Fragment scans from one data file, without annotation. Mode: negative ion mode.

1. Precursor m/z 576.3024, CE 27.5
| mz | Rel. Int. |
| --- | --- |
| 61.9870 | 100 |
| 459.0739 | 2 |
| 489.1188 | 2 |
| 503.0620 | 2 |
| 518.0854 | 1 |
| 533.1089 | 11 |

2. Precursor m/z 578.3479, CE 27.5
| mz | Rel. Int. |
| --- | --- |
| 59.0125 | 16 |
| 61.9870 | 28 |
| 63.9913 | 3 |
| 71.0125 | 1 |
| 78.9579 | 6 |
| 78.9845 | 1 |
| 79.9561 | 2 |
| 80.9639 | 12 |
| 94.9795 | 2 |
| 152.9851 | 1 |
| 152.9950 | 1 |
| 164.9854 | 2 |
| 168.0419 | 1 |
| 224.0689 | 2 |
| 225.0070 | 2 |
| 242.0794 | 3 |
| 279.2328 | 100 |
| 280.2362 | 11 |
| 490.1224 | 1 |
| 504.3097 | 30 |
| 505.3134 | 5 |
| 534.1130 | 5 |

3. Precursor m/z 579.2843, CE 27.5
| mz | Rel. Int. |
| --- | --- |
| 59.0126 | 1 |
| 63.9611 | 1 |
| 71.0125 | 7 |
| 73.0283 | 2 |
| 78.9846 | 5 |
| 79.9560 | 9 |
| 80.9639 | 63 |
| 85.0283 | 3 |
| 87.0074 | 3 |
| 94.9796 | 16 |
| 96.9590 | 3 |
| 97.0284 | 1 |
| 101.0233 | 2 |
| 106.9795 | 3 |
| 122.9748 | 5 |
| 125.0234 | 3 |
| 134.9750 | 4 |
| 136.9904 | 1 |
| 148.9905 | 6 |
| 152.9855 | 6 |
| 164.9855 | 10 |
| 182.9960 | 3 |
| 206.9960 | 3 |
| 225.0070 | 17 |
| 243.0179 | 2 |
| 279.2324 | 3 |
| 299.0440 | 2 |
| 579.2843 | 100 |

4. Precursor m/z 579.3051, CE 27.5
| mz | Rel. Int. |
| --- | --- |
| 61.9870 | 100 |
| 78.9578 | 1 |
| 277.2174 | 2 |

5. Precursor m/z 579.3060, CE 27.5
| mz | Rel. Int. |
| --- | --- |
| 61.9871 | 100 |
| 277.2175 | 2 |
| 497.2932 | 1 |

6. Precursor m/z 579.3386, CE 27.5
| mz | Rel. Int. |
| --- | --- |
| 59.0126 | 33 |
| 61.9871 | 88 |
| 71.0125 | 10 |
| 73.0284 | 4 |
| 78.9577 | 8 |
| 87.0076 | 6 |
| 89.0232 | 5 |
| 96.9590 | 18 |
| 101.0229 | 6 |
| 151.0387 | 4 |
| 231.1087 | 3 |
| 327.2560 | 9 |
| 357.2217 | 7 |
| 357.2646 | 100 |
| 358.2684 | 12 |
| 409.2226 | 4 |
| 501.1915 | 6 |
| 507.2601 | 4 |
| 519.3890 | 5 |
| 561.2146 | 5 |

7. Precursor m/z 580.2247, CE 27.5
| mz | Rel. Int. |
| --- | --- |
| 59.0125 | 4 |
| 61.9871 | 100 |
| 71.0126 | 2 |
| 89.0231 | 4 |
| 101.0235 | 1 |
| 131.0341 | 2 |
| 149.0446 | 2 |
| 191.0553 | 2 |

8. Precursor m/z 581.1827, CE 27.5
| mz | Rel. Int. |
| --- | --- |
| 78.9577 | 100 |
| 96.9587 | 4 |
| 96.9685 | 5 |
| 99.9247 | 9 |
| 115.9197 | 34 |
| 116.9274 | 27 |
| 150.9790 | 4 |
| 152.9948 | 21 |
| 171.0055 | 12 |
| 172.9535 | 7 |
| 179.8914 | 38 |
| 180.8996 | 30 |
| 196.8942 | 46 |
| 197.8941 | 4 |
| 205.9069 | 5 |
| 206.9147 | 4 |
| 221.9016 | 4 |
| 235.9181 | 9 |
| 236.9256 | 25 |
| 276.9562 | 3 |
| 278.9370 | 6 |
| 310.9636 | 8 |
| 473.1385 | 5 |
| 481.2566 | 5 |
| 490.1433 | 6 |
| 545.1592 | 5 |
| 563.1724 | 7 |
| 581.1820 | 66 |

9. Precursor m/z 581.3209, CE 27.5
| mz | Rel. Int. |
| --- | --- |
| 61.9870 | 100 |
| 279.2333 | 2 |

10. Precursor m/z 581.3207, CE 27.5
| mz | Rel. Int. |
| --- | --- |
| 61.9870 | 100 |
| 279.2330 | 2 |
| 280.2365 | 1 |

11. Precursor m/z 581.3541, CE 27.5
| mz | Rel. Int. |
| --- | --- |
| 59.0125 | 15 |
| 61.9870 | 37 |
| 71.0126 | 6 |
| 78.9582 | 2 |
| 85.0283 | 5 |
| 96.9589 | 7 |
| 101.0230 | 4 |
| 113.0236 | 5 |
| 149.0235 | 4 |
| 150.0313 | 12 |
| 165.0549 | 23 |
| 195.0654 | 10 |
| 209.1181 | 3 |
| 271.0616 | 3 |
| 297.0747 | 2 |
| 313.2384 | 4 |
| 327.1971 | 6 |
| 341.2680 | 3 |
| 345.2085 | 10 |
| 355.0817 | 8 |
| 359.2804 | 100 |
| 360.2855 | 13 |
| 363.2180 | 16 |
| 364.2228 | 3 |
| 370.1033 | 4 |
| 385.1303 | 11 |
| 436.0063 | 3 |
| 533.1805 | 3 |

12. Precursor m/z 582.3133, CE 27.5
| mz | Rel. Int. |
| --- | --- |
| 61.9870 | 100 |

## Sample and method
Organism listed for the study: Kadsura longipedunculata
Acquired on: Q Exactive
Title: Reference metabolome of Kadsura longipedunculata, several tissues, redundant spectra removed
